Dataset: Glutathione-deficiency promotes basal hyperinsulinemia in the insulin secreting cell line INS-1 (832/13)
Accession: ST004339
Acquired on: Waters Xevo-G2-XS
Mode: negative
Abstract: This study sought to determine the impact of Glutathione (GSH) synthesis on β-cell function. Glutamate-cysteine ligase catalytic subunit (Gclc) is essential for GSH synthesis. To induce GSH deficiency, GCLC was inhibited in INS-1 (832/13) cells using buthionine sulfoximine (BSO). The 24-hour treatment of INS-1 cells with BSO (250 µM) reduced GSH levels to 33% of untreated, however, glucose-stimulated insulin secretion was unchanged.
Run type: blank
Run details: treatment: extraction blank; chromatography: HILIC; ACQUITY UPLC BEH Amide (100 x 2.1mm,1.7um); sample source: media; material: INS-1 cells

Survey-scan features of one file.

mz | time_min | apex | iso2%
402.137 | 0.50 | 6.3e4 | -
329.053 | 0.51 | 4.7e6 | 6
343.175 | 0.51 | 2.7e6 | 2
653.411 | 0.51 | 2.8e5 | -
309.044 | 0.51 | 1.7e5 | -
313.083 | 0.51 | 1.2e5 | 15
211.135 | 0.51 | 1.1e5 | -
329.383 | 0.51 | 1.0e5 | -
373.050 | 0.51 | 7.7e4 | -
365.026 | 0.51 | 7.3e4 | -
375.054 | 0.51 | 7.0e4 | -
207.141 | 0.51 | 4.6e4 | -
727.447 | 0.51 | 3.8e4 | -
388.161 | 0.52 | 6.8e6 | 3
221.156 | 0.52 | 5.8e5 | -
388.520 | 0.52 | 1.5e5 | -
372.164 | 0.52 | 1.0e5 | -
374.248 | 0.52 | 5.6e6 | -
149.011 | 0.52 | 3.8e5 | -
637.331 | 0.52 | 1.4e5 | 9
194.083 | 0.52 | 1.3e5 | -
420.254 | 0.52 | 1.2e5 | -
158.062 | 0.52 | 8.5e4 | -
240.063 | 0.52 | 7.9e4 | -
299.033 | 0.52 | 6.8e4 | -
229.035 | 0.52 | 3.8e4 | -
82.953 | 0.54 | 9.3e4 | -
349.145 | 0.54 | 7.5e4 | -
396.225 | 0.54 | 3.8e4 | -
351.252 | 0.54 | 6.2e4 | -
365.269 | 0.54 | 5.8e4 | -
255.235 | 0.55 | 9.2e6 | -
283.266 | 0.55 | 9.1e6 | -
281.250 | 0.55 | 4.8e5 | -
301.217 | 0.55 | 3.2e5 | -
681.355 | 0.55 | 2.7e5 | 10
256.394 | 0.55 | 2.0e5 | -
355.192 | 0.55 | 6.6e4 | -
275.168 | 0.55 | 5.0e4 | -
256.525 | 0.55 | 3.8e4 | -
